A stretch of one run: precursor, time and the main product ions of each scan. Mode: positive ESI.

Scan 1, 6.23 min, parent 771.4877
n|mz|Abundance
1|134.095|0.05
2|184.109|0.03
3|214.114|0.03
4|282.943|0.03
5|285.080|0.03
6|297.168|0.04
7|407.217|0.04
8|479.248|0.04
9|516.139|0.04
10|546.913|0.04
11|685.379|0.04
12|767.553|0.04
13|768.519|0.05
14|771.492|1.00

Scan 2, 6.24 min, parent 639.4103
n|mz|Abundance
1|98.059|0.04
2|156.072|0.04
3|200.104|0.10
4|245.137|0.04
5|419.181|0.04
6|457.268|0.04
7|485.577|0.04
8|553.305|0.11
9|556.336|0.04
10|598.355|0.04
11|603.407|0.04
12|633.369|0.04
13|637.121|0.06
14|639.408|1.00

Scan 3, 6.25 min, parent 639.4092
n|mz|Abundance
1|135.044|0.02
2|242.284|0.02
3|287.151|0.02
4|337.112|0.02
5|338.097|0.02
6|353.016|0.02
7|366.691|0.02
8|456.242|0.02
9|553.303|0.04
10|560.327|0.02
11|566.018|0.02
12|636.459|0.03
13|637.415|0.02
14|639.409|1.00

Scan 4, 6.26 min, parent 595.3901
n|mz|Abundance
1|183.125|0.04
2|196.181|0.03
3|242.294|0.04
4|251.125|0.04
5|257.156|0.03
6|338.279|0.03
7|393.181|0.03
8|441.238|0.03
9|487.823|0.03
10|494.054|0.04
11|509.268|0.08
12|535.311|0.03
13|540.727|0.03
14|595.382|1.00

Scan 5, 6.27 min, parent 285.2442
n|mz|Abundance
1|81.068|0.10
2|109.101|0.18
3|122.108|0.09
4|128.024|0.08
5|137.131|0.10
6|142.085|0.07
7|167.163|0.06
8|174.965|0.07
9|229.220|0.12
10|239.154|0.10
11|245.128|0.09
12|247.246|0.07
13|262.041|0.07
14|285.247|1.00

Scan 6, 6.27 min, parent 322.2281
n|mz|Abundance
1|95.083|0.08
2|112.028|0.37
3|112.991|0.06
4|131.002|0.13
5|149.014|0.10
6|167.023|0.07
7|211.206|0.08
8|217.129|0.46
9|223.052|0.28
10|285.168|0.08
11|286.252|0.07
12|303.187|0.36
13|320.226|0.07
14|322.228|1.00

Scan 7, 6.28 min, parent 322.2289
n|mz|Abundance
1|107.051|0.07
2|112.028|0.34
3|121.034|0.15
4|149.011|0.14
5|167.020|0.07
6|216.824|0.07
7|217.131|0.59
8|223.049|0.10
9|239.844|0.07
10|280.022|0.08
11|303.188|0.43
12|304.186|0.09
13|320.235|0.08
14|322.229|1.00

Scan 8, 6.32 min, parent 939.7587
n|mz|Abundance
1|321.213|0.09
2|339.223|0.44
3|340.227|0.07
4|345.241|0.16
5|357.234|0.45
6|358.238|0.09
7|375.245|0.21
8|376.247|0.04
9|639.491|1.00
10|640.495|0.41
11|641.495|0.09

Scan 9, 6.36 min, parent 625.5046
n|mz|Abundance
1|217.132|0.03
2|303.185|0.04
3|322.230|0.28
4|322.731|0.09
5|323.258|0.83
6|324.262|0.18
7|325.238|1.00
8|326.241|0.17
9|472.361|0.06
10|472.861|0.03
11|473.355|0.08
12|473.857|0.06
13|622.032|0.14
14|623.035|0.03

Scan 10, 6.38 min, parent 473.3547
n|mz|Abundance
1|131.004|0.08
2|149.013|0.07
3|217.133|0.06
4|223.050|0.06
5|226.136|0.08
6|285.178|0.10
7|303.187|0.23
8|322.230|1.00
9|322.732|0.29
10|323.232|0.14
11|331.235|0.06
12|359.211|0.06
13|377.220|0.07
14|473.353|0.04

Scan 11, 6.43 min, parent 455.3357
n|mz|Abundance
1|130.078|0.09
2|183.070|0.08
3|280.861|0.10
4|313.277|0.32
5|314.271|0.11
6|331.213|0.13
7|336.245|0.07
8|339.235|0.08
9|352.872|0.09
10|357.228|0.09
11|413.313|0.08
12|436.278|0.15
13|449.262|0.07
14|455.340|1.00

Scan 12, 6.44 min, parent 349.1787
n|mz|Abundance
1|104.111|0.06
2|136.058|0.04
3|149.061|0.06
4|219.041|0.06
5|230.136|0.05
6|302.093|0.06
7|306.217|0.04
8|307.087|0.06
9|310.977|0.04
10|312.196|0.05
11|317.191|0.05
12|347.218|0.04
13|347.256|0.04
14|349.180|1.00

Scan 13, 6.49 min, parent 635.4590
n|mz|Abundance
1|201.118|0.04
2|321.240|0.04
3|337.108|0.41
4|337.210|0.25
5|338.107|0.09
6|338.202|0.04
7|343.226|0.07
8|355.219|0.94
9|356.224|0.20
10|357.223|0.05
11|373.228|0.86
12|374.235|0.16
13|377.219|0.04
14|635.457|1.00

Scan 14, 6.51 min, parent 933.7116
n|mz|Abundance
1|337.206|0.12
2|338.221|0.02
3|343.222|0.25
4|355.217|0.47
5|356.222|0.13
6|373.228|0.38
7|374.231|0.08
8|635.351|0.03
9|635.460|1.00
10|636.464|0.42
11|637.460|0.08
12|638.468|0.03
13|639.449|0.02
14|641.451|0.02

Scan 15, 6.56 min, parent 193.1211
n|mz|Abundance
1|128.991|0.89
2|135.045|0.81
3|149.011|0.92
4|151.967|0.70
5|152.951|0.59
6|167.023|1.00
7|168.946|0.43
8|175.089|0.68
9|177.034|0.92
10|184.098|0.49

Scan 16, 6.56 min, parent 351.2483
n|mz|Abundance
1|130.052|0.72
2|151.093|0.72
3|171.123|1.00
4|172.963|0.92
5|177.021|0.61
6|177.057|0.64
7|233.088|0.78
8|247.247|0.67
9|256.268|0.78
10|261.108|0.69
11|298.140|0.78
12|308.940|0.69
13|317.294|0.69
14|346.119|0.86

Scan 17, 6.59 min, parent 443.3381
n|mz|Abundance
1|97.103|0.05
2|126.054|0.03
3|135.113|0.03
4|155.016|0.04
5|178.115|0.03
6|184.072|0.03
7|299.189|0.04
8|317.204|0.05
9|401.228|0.05
10|404.993|0.03
11|414.478|0.03
12|419.077|0.03
13|435.807|0.03
14|443.335|1.00

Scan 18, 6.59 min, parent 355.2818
n|mz|Abundance
1|120.066|0.09
2|121.071|0.06
3|121.101|0.07
4|122.062|0.11
5|158.972|0.08
6|300.196|0.10
7|310.290|0.11
8|313.308|0.07
9|331.307|0.15
10|336.250|0.08
11|336.910|0.10
12|353.269|0.18
13|353.342|0.07
14|355.284|1.00

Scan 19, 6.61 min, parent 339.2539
n|mz|Abundance
1|83.083|0.04
2|99.974|0.04
3|124.083|0.03
4|125.092|0.04
5|137.134|0.04
6|143.083|0.04
7|233.134|0.06
8|246.996|0.04
9|293.189|0.04
10|294.220|0.04
11|310.732|0.04
12|320.736|0.04
13|337.108|1.00
14|339.255|0.56

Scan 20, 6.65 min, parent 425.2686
n|mz|Abundance
1|85.025|0.01
2|183.003|0.01
3|185.942|0.01
4|248.146|0.02
5|253.014|0.01
6|335.214|0.01
7|337.204|0.02
8|355.221|0.01
9|361.350|0.01
10|367.278|0.02
11|393.236|0.02
12|398.251|0.01
13|423.307|0.01
14|425.271|1.00

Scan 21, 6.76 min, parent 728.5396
n|mz|Abundance
1|319.198|0.02
2|337.206|0.08
3|374.262|0.30
4|374.763|0.12
5|375.263|0.06
6|377.269|1.00
7|378.272|0.15
8|551.399|0.15
9|551.902|0.09
10|552.402|0.04

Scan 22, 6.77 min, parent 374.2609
n|mz|Abundance
1|134.997|0.03
2|149.016|0.03
3|163.154|0.02
4|167.027|0.03
5|197.117|0.03
6|223.048|0.02
7|245.226|0.04
8|263.242|0.05
9|319.195|0.04
10|320.202|0.02
11|337.209|0.13
12|337.270|0.04
13|338.207|0.04
14|374.262|1.00

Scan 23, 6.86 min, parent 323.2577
n|mz|Abundance
1|111.081|0.06
2|135.922|0.08
3|199.206|0.08
4|252.213|0.13
5|263.164|0.06
6|267.166|0.06
7|285.181|0.06
8|298.678|0.08
9|299.128|0.06
10|303.177|0.09
11|304.107|0.07
12|307.248|0.08
13|321.341|0.11
14|323.255|1.00

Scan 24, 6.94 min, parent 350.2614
n|mz|Abundance
1|85.103|0.04
2|112.030|0.37
3|121.035|0.15
4|131.001|0.06
5|149.012|0.05
6|167.022|0.06
7|223.049|0.10
8|231.146|0.40
9|232.146|0.05
10|239.238|0.07
11|313.209|0.09
12|313.272|0.05
13|331.221|0.27
14|350.261|1.00

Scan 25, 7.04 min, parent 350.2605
n|mz|Abundance
1|112.029|0.07
2|131.003|0.07
3|149.014|0.11
4|231.148|0.05
5|239.243|0.05
6|240.242|0.04
7|295.196|0.07
8|296.205|0.05
9|313.205|0.15
10|313.273|0.11
11|314.214|0.08
12|314.276|0.08
13|331.221|0.30
14|350.262|1.00

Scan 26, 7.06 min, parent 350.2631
n|mz|Abundance
1|95.086|0.06
2|149.015|0.08
3|167.022|0.06
4|223.047|0.17
5|231.144|0.06
6|239.242|0.15
7|240.247|0.07
8|295.196|0.14
9|313.209|0.10
10|313.272|0.19
11|331.218|0.29
12|331.282|0.06
13|332.214|0.08
14|350.262|1.00

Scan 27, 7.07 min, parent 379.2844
n|mz|Abundance
1|123.114|0.03
2|161.134|0.05
3|195.122|0.07
4|223.012|0.03
5|309.748|0.05
6|325.120|0.03
7|345.258|0.03
8|347.193|0.03
9|350.769|0.04
10|363.300|0.05
11|375.937|0.03
12|377.212|0.06
13|377.269|0.46
14|379.287|1.00

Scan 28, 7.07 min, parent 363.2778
n|mz|Abundance
1|112.024|0.49
2|122.101|0.42
3|151.022|0.51
4|169.026|0.36
5|199.030|0.39
6|223.047|0.32
7|231.147|1.00
8|244.153|0.39
9|249.206|0.32
10|313.267|0.37
11|320.832|0.37
12|348.310|0.37
13|357.227|0.50
14|361.247|0.33

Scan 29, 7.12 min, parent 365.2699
n|mz|Abundance
1|130.971|0.05
2|149.105|0.05
3|165.104|0.05
4|184.071|0.05
5|189.130|0.06
6|199.049|0.05
7|207.140|0.13
8|223.052|0.04
9|237.108|0.06
10|329.297|0.07
11|330.266|0.04
12|347.307|0.09
13|350.369|0.04
14|365.270|1.00

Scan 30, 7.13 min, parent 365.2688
n|mz|Abundance
1|160.088|0.02
2|241.206|0.03
3|292.021|0.02
4|306.243|0.02
5|306.280|0.03
6|327.233|0.02
7|337.200|0.06
8|337.251|0.04
9|341.165|0.02
10|343.693|0.02
11|347.311|0.09
12|363.212|0.02
13|363.285|0.03
14|365.270|1.00

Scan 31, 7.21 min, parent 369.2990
n|mz|Abundance
1|86.936|0.06
2|103.090|0.06
3|121.105|0.07
4|127.108|0.07
5|155.993|0.07
6|164.002|0.08
7|185.042|0.11
8|251.001|0.07
9|254.990|0.05
10|334.165|0.05
11|338.357|0.08
12|341.179|0.06
13|367.255|0.06
14|369.298|1.00

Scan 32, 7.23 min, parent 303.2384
n|mz|Abundance
1|81.069|0.58
2|97.100|0.67
3|108.069|0.64
4|123.117|0.58
5|181.122|0.58
6|199.135|0.69
7|210.967|0.50
8|211.171|1.00
9|246.993|0.72
10|248.244|0.47
11|262.083|0.78
12|287.239|0.56
13|291.170|0.61
14|301.192|0.56

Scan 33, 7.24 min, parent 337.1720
n|mz|Abundance
1|165.011|0.58
2|170.063|0.55
3|179.148|0.79
4|184.984|0.68
5|189.013|0.66
6|197.065|0.55
7|199.025|0.63
8|201.161|0.68
9|255.056|0.53
10|267.099|0.61
11|282.294|0.53
12|292.273|1.00
13|308.891|0.53
14|335.269|0.58

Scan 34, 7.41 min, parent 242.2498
n|mz|Abundance
1|85.100|0.16
2|97.108|0.11
3|199.170|0.06
4|213.069|0.07
5|242.247|1.00

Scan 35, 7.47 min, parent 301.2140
n|mz|Abundance
1|95.084|0.05
2|97.100|0.02
3|108.087|0.03
4|124.124|0.03
5|157.086|0.03
6|239.231|0.03
7|240.246|0.17
8|257.196|0.03
9|257.245|0.04
10|258.254|0.24
11|259.255|0.19
12|260.214|0.03
13|276.264|0.11
14|301.214|1.00

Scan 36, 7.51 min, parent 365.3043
n|mz|Abundance
1|135.099|0.07
2|151.152|0.04
3|169.016|0.06
4|191.035|0.04
5|192.021|0.05
6|218.913|0.06
7|226.961|0.05
8|241.036|0.06
9|290.901|0.07
10|325.150|0.05
11|348.219|0.07
12|363.172|0.05
13|363.291|0.18
14|365.308|1.00

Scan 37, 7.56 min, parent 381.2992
n|mz|Abundance
1|140.852|0.09
2|174.971|0.06
3|179.001|0.07
4|184.114|0.07
5|191.037|0.07
6|199.001|0.07
7|247.029|0.06
8|337.147|0.06
9|339.175|0.15
10|357.199|0.13
11|359.191|0.24
12|379.097|0.06
13|379.353|0.12
14|381.303|1.00

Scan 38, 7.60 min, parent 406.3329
n|mz|Abundance
1|83.050|0.03
2|121.099|0.03
3|137.104|0.03
4|184.069|0.03
5|339.220|0.06
6|353.185|0.03
7|357.228|0.10
8|358.225|0.04
9|360.088|0.03
10|360.280|0.06
11|360.330|0.16
12|362.324|0.04
13|387.322|0.04
14|406.329|1.00

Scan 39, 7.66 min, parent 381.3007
n|mz|Abundance
1|109.106|0.07
2|157.031|0.05
3|174.994|0.12
4|189.009|0.14
5|213.051|0.05
6|221.091|0.10
7|229.054|0.05
8|258.147|0.05
9|273.103|0.05
10|339.134|0.07
11|339.185|0.06
12|357.193|0.10
13|376.995|0.05
14|381.305|1.00

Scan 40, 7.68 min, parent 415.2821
n|mz|Abundance
1|80.951|0.07
2|133.030|0.11
3|151.079|0.09
4|154.983|0.08
5|163.118|0.08
6|184.076|0.11
7|184.888|0.08
8|193.119|0.07
9|303.818|0.08
10|304.149|0.13
11|327.227|0.64
12|339.288|0.08
13|363.302|0.10
14|415.280|1.00

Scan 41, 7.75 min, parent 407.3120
n|mz|Abundance
1|80.954|0.10
2|109.105|0.08
3|121.059|0.08
4|156.997|0.08
5|174.998|0.09
6|181.089|0.07
7|184.075|0.06
8|189.009|0.06
9|224.123|0.07
10|248.169|0.10
11|367.207|0.08
12|369.208|0.08
13|405.233|0.06
14|407.316|1.00

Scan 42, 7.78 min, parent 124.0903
n|mz|Abundance
1|84.043|0.03
2|116.972|0.13
3|124.088|1.00

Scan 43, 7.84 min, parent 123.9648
n|mz|Abundance
1|83.058|1.00

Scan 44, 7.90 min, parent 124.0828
n|mz|Abundance
1|83.062|0.79
2|97.075|0.58
3|115.952|1.00
4|116.974|0.79

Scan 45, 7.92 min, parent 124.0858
n|mz|Abundance
1|83.050|0.04
2|84.044|0.03
3|116.969|0.03
4|124.088|1.00

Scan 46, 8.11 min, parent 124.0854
n|mz|Abundance
1|84.045|0.02
2|124.087|1.00

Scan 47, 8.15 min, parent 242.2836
n|mz|Abundance
1|85.099|0.13
2|114.947|0.06
3|160.025|0.08
4|183.113|0.12
5|216.123|0.07
6|219.983|0.04
7|223.104|0.05
8|223.208|0.07
9|242.284|1.00

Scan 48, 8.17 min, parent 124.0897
n|mz|Abundance
1|84.055|0.03
2|120.968|0.04
3|124.087|1.00

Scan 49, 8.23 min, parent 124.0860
n|mz|Abundance
1|83.060|0.06
2|84.047|0.02
3|92.951|0.04
4|105.046|0.04
5|124.087|1.00

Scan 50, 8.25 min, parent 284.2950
n|mz|Abundance
1|95.083|0.05
2|98.096|0.05
3|129.090|0.09
4|141.057|0.07
5|164.953|0.05
6|176.980|0.05
7|182.889|0.06
8|195.181|0.09
9|218.921|0.05
10|235.888|0.05
11|258.886|0.08
12|266.275|0.08
13|279.918|0.05
14|284.296|1.00

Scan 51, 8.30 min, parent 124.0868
n|mz|Abundance
1|84.042|0.01
2|115.962|0.01
3|116.962|0.01
4|116.976|0.01
5|124.087|1.00

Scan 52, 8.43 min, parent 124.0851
n|mz|Abundance
1|83.059|0.01
2|107.060|0.01
3|115.959|0.01
4|116.972|0.01
5|124.087|1.00

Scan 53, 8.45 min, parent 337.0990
n|mz|Abundance
1|82.940|0.70
2|83.086|0.60
3|111.078|0.45
4|132.985|0.57
5|138.117|0.51
6|166.052|0.64
7|169.045|0.49
8|184.894|1.00
9|207.060|0.49
10|261.248|0.55
11|306.903|0.49
12|308.103|0.43
13|321.331|0.89
14|335.220|0.79

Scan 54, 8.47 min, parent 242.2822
n|mz|Abundance
1|163.151|0.07
2|228.903|0.06
3|242.286|1.00

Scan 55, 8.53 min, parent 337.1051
n|mz|Abundance
1|82.944|0.09
2|109.099|0.05
3|139.102|0.04
4|163.155|0.06
5|169.023|0.04
6|178.971|0.05
7|180.905|0.05
8|184.886|0.09
9|203.021|0.05
10|218.093|0.04
11|224.147|0.04
12|228.111|0.04
13|242.168|0.05
14|337.104|1.00

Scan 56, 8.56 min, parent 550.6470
n|mz|Abundance
1|107.967|0.23
2|153.170|0.21
3|154.102|0.20
4|190.904|0.15
5|208.918|0.18
6|279.290|0.16
7|281.297|0.15
8|291.108|0.17
9|296.324|0.18
10|297.025|0.21
11|298.347|1.00
12|302.211|0.16
13|386.979|0.17
14|547.347|0.18

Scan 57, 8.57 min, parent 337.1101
n|mz|Abundance
1|107.044|0.04
2|107.967|0.04
3|149.015|0.04
4|194.083|0.05
5|247.243|0.04
6|273.079|0.04
7|282.073|0.04
8|290.102|0.04
9|294.993|0.04
10|317.021|0.04
11|317.290|0.04
12|321.104|0.04
13|337.107|1.00

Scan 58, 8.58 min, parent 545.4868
n|mz|Abundance
1|82.942|0.32
2|101.099|0.45
3|184.887|0.63
4|244.065|0.32
5|298.348|1.00
6|305.091|0.34
7|337.100|0.32
8|352.898|0.34
9|394.314|0.44
10|397.227|0.33
11|402.802|0.32
12|478.999|0.45
13|484.842|0.51
14|503.878|0.45

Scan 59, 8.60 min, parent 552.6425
n|mz|Abundance
1|99.079|0.04
2|177.097|0.04
3|184.890|0.10
4|190.899|0.05
5|277.874|0.03
6|298.345|0.10
7|318.848|0.04
8|352.797|0.04
9|384.741|0.04
10|387.951|0.04
11|460.759|0.04
12|550.576|0.05
13|550.630|1.00
14|552.642|0.15

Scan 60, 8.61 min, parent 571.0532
n|mz|Abundance
1|80.950|0.15
2|81.028|0.09
3|87.045|0.15
4|140.067|0.08
5|157.097|0.16
6|157.123|0.08
7|342.775|0.17
8|482.761|0.17
9|525.376|0.09
10|534.351|0.09
11|567.353|0.10
12|568.557|0.35
13|568.600|0.18
14|571.051|1.00

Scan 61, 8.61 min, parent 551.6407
n|mz|Abundance
1|136.089|0.08
2|162.907|0.07
3|184.075|0.09
4|202.903|0.06
5|280.298|0.06
6|298.349|0.27
7|385.171|0.05
8|390.076|0.07
9|416.874|0.06
10|418.819|0.08
11|461.246|0.08
12|532.373|0.06
13|549.455|0.07
14|551.633|1.00

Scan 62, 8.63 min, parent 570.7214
n|mz|Abundance
1|99.078|0.07
2|117.095|0.07
3|151.117|0.08
4|284.290|0.07
5|284.816|0.08
6|285.068|0.08
7|300.283|0.10
8|400.813|0.07
9|439.774|0.08
10|527.361|0.08
11|541.451|0.08
12|552.542|0.10
13|568.564|0.08
14|570.719|1.00

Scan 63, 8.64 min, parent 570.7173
n|mz|Abundance
1|81.027|0.13
2|82.942|0.08
3|117.092|0.17
4|155.085|0.09
5|221.128|0.08
6|270.266|0.10
7|282.191|0.07
8|342.791|0.08
9|351.229|0.09
10|352.794|0.13
11|428.342|0.08
12|550.507|0.08
13|568.557|0.12
14|570.720|1.00

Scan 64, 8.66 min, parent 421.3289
n|mz|Abundance
1|82.943|0.08
2|127.148|0.06
3|141.982|0.06
4|149.023|0.19
5|184.890|0.08
6|185.888|0.06
7|186.893|0.06
8|219.935|0.09
9|226.953|0.08
10|262.869|0.06
11|326.022|0.07
12|349.167|0.06
13|419.084|0.07
14|421.328|1.00

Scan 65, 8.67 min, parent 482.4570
n|mz|Abundance
1|107.970|0.14
2|162.910|0.14
3|236.238|0.49
4|254.248|0.28
5|255.037|0.12
6|264.269|0.86
7|278.830|0.12
8|282.281|0.17
9|283.288|0.13
10|446.438|0.14
11|464.451|1.00
12|465.450|0.33
13|466.449|0.15
14|480.517|0.53

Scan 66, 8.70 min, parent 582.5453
n|mz|Abundance
1|252.269|0.15
2|264.270|0.82
3|265.274|0.16
4|282.277|0.06
5|283.286|0.05
6|320.863|0.04
7|400.261|0.03
8|516.510|0.05
9|529.538|0.05
10|546.529|0.08
11|547.532|0.11
12|564.536|1.00
13|565.538|0.28
14|566.547|0.12

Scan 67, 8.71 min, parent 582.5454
n|mz|Abundance
1|121.102|0.08
2|184.888|0.08
3|243.084|0.06
4|264.267|0.88
5|265.276|0.14
6|282.282|0.25
7|412.761|0.06
8|516.517|0.06
9|546.531|0.16
10|564.537|1.00
11|565.541|0.36
12|566.545|0.17
13|579.661|0.06
14|580.987|0.07

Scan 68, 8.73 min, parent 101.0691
n|mz|Abundance
1|79.994|0.06
2|83.088|0.04
3|88.022|0.05
4|98.009|0.11
5|101.071|1.00

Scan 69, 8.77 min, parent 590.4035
n|mz|Abundance
1|81.030|0.08
2|82.943|0.08
3|133.105|0.08
4|227.955|0.08
5|264.274|0.13
6|343.165|0.12
7|384.748|0.08
8|497.037|0.07
9|549.672|0.07
10|565.688|0.09
11|576.567|0.08
12|587.548|0.89
13|588.546|0.42
14|590.402|1.00

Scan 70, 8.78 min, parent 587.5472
n|mz|Abundance
1|80.949|0.07
2|126.031|0.06
3|140.067|0.06
4|186.125|0.11
5|190.904|0.07
6|284.817|0.07
7|355.189|0.05
8|389.250|0.06
9|422.968|0.06
10|447.730|0.05
11|584.996|0.07
12|585.442|0.06
13|585.898|0.06
14|587.547|1.00

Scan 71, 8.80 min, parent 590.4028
n|mz|Abundance
1|184.888|0.04
2|236.247|0.03
3|247.831|0.05
4|352.793|0.04
5|419.284|0.03
6|426.800|0.04
7|576.568|0.11
8|587.029|0.04
9|587.455|0.05
10|587.491|0.06
11|587.550|0.51
12|588.382|0.05
13|588.546|0.30
14|590.400|1.00

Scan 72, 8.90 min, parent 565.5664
n|mz|Abundance
1|158.969|0.03
2|226.954|0.04
3|281.297|0.14
4|282.279|0.73
5|283.282|0.10
6|284.816|0.03
7|299.306|0.11
8|309.324|0.09
9|310.312|0.77
10|311.315|0.16
11|327.337|0.14
12|328.350|0.03
13|563.377|0.06
14|565.569|1.00

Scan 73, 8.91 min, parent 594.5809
n|mz|Abundance
1|184.891|0.15
2|224.242|0.10
3|236.240|0.39
4|252.274|0.11
5|258.889|0.13
6|264.241|0.10
7|264.271|0.85
8|265.271|0.09
9|266.275|0.11
10|291.228|0.09
11|558.548|0.10
12|576.572|1.00
13|577.576|0.59
14|578.575|0.11

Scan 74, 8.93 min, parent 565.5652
n|mz|Abundance
1|226.953|0.07
2|281.293|0.12
3|282.280|0.61
4|283.286|0.11
5|299.306|0.13
6|300.311|0.04
7|309.328|0.08
8|310.312|0.53
9|311.316|0.14
10|327.337|0.18
11|328.336|0.02
12|547.551|0.02
13|563.384|0.02
14|565.566|1.00

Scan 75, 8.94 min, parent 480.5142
n|mz|Abundance
1|148.938|0.03
2|184.893|0.05
3|190.904|0.04
4|204.990|0.03
5|245.948|0.03
6|254.112|0.03
7|256.265|0.07
8|290.237|0.03
9|310.811|0.04
10|337.191|0.02
11|345.144|0.03
12|441.280|0.02
13|461.120|0.02
14|480.517|1.00

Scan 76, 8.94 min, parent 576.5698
n|mz|Abundance
1|149.140|0.37
2|167.113|0.36
3|172.995|0.40
4|184.890|0.56
5|190.902|0.66
6|236.238|1.00
7|237.234|0.52
8|264.271|0.99
9|282.273|0.51
10|321.243|0.43
11|324.291|0.57
12|346.787|0.45
13|532.997|0.40
14|574.497|0.42

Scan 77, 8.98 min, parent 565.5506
n|mz|Abundance
1|90.976|0.08
2|158.965|0.08
3|190.900|0.04
4|226.949|0.06
5|281.297|0.07
6|282.280|0.82
7|283.288|0.13
8|299.308|0.24
9|309.327|0.09
10|310.312|1.00
11|311.317|0.23
12|312.315|0.04
13|327.342|0.10
14|328.340|0.04

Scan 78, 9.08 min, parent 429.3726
n|mz|Abundance
1|90.974|0.17
2|137.101|0.06
3|158.968|0.14
4|162.071|0.07
5|163.113|0.09
6|165.091|0.41
7|177.133|0.06
8|184.893|0.06
9|191.106|0.12
10|205.124|0.06
11|226.955|0.25
12|233.159|0.06
13|427.306|0.20
14|429.372|1.00

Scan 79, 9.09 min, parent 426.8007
n|mz|Abundance
1|81.072|0.14
2|90.976|1.00
3|159.122|0.12
4|163.114|0.33
5|165.092|0.75
6|175.108|0.14
7|177.090|0.29
8|191.084|0.10
9|191.105|0.30
10|191.903|0.13
11|226.954|0.22
12|303.219|0.12
13|331.271|0.10
14|339.164|0.10

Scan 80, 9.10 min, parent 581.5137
n|mz|Abundance
1|80.946|0.15
2|83.086|0.20
3|97.100|0.19
4|161.142|0.23
5|185.154|0.14
6|190.905|0.14
7|199.171|0.20
8|221.224|0.15
9|245.230|0.33
10|263.239|1.00
11|264.246|0.20
12|281.251|0.70
13|282.246|0.17
14|283.263|0.35

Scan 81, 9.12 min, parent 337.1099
n|mz|Abundance
1|85.100|0.05
2|139.111|0.06
3|185.172|0.03
4|195.172|0.04
5|199.032|0.04
6|212.043|0.04
7|257.058|0.04
8|335.316|0.03
9|337.105|1.00

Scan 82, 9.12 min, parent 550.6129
n|mz|Abundance
1|79.054|0.34
2|115.959|0.41
3|264.266|0.75
4|293.257|0.40
5|294.982|0.43
6|298.344|1.00
7|299.358|0.59
8|327.389|0.48
9|440.901|0.55
10|505.742|0.39
11|505.941|0.35
12|546.893|0.39
13|547.489|0.43
14|548.390|0.34

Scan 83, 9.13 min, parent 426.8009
n|mz|Abundance
1|90.976|1.00
2|122.072|0.10
3|135.116|0.09
4|165.095|0.48
5|179.070|0.18
6|187.114|0.18
7|205.125|0.10
8|219.138|0.16
9|258.887|0.11
10|263.958|0.10
11|279.163|0.10
12|284.781|0.10
13|284.819|0.10
14|414.364|0.10

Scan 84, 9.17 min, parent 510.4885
n|mz|Abundance
1|80.944|0.09
2|184.890|0.09
3|226.953|0.12
4|236.239|0.38
5|252.268|0.12
6|255.251|0.07
7|264.270|1.00
8|265.272|0.10
9|282.281|0.17
10|352.796|0.08
11|474.472|0.13
12|475.462|0.08
13|492.478|0.96
14|493.485|0.31

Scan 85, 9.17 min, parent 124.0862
n|mz|Abundance
1|80.999|0.01
2|83.055|0.01
3|113.854|0.01
4|116.969|0.01
5|124.087|1.00

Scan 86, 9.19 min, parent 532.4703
n|mz|Abundance
1|80.948|0.06
2|141.072|0.04
3|158.960|0.10
4|169.098|0.06
5|221.143|0.04
6|222.947|0.04
7|226.953|0.30
8|242.852|0.04
9|263.191|0.04
10|362.907|0.04
11|504.780|0.05
12|513.019|0.04
13|530.838|0.06
14|532.471|1.00

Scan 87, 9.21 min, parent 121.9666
n|mz|Abundance
1|80.940|0.11
2|121.967|1.00

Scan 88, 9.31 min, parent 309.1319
n|mz|Abundance
1|79.052|0.09
2|80.946|0.09
3|146.067|0.08
4|175.035|0.06
5|184.894|0.07
6|242.930|0.06
7|250.880|0.07
8|261.978|0.07
9|262.868|0.08
10|266.992|0.06
11|268.981|0.08
12|292.198|0.11
13|307.152|0.14
14|309.135|1.00

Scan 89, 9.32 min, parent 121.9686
n|mz|Abundance
1|98.951|0.09
2|103.956|0.13
3|121.966|1.00

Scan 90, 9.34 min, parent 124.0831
n|mz|Abundance
1|83.066|0.73
2|102.934|0.59
3|115.964|1.00

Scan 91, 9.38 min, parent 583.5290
n|mz|Abundance
1|125.134|0.05
2|149.134|0.08
3|171.142|0.04
4|184.892|0.04
5|199.171|0.06
6|248.860|0.07
7|265.253|0.71
8|266.252|0.10
9|283.263|1.00
10|284.265|0.17
11|299.256|0.06
12|299.275|0.06
13|529.503|0.07
14|548.510|0.07

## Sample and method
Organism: Homo sapiens
Mass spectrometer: impact
Method: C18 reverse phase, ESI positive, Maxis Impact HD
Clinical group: healthy
Material: feces
Time: day 24
Extract: ethanol-water (9:1)
Dataset: Malawi Legume Study
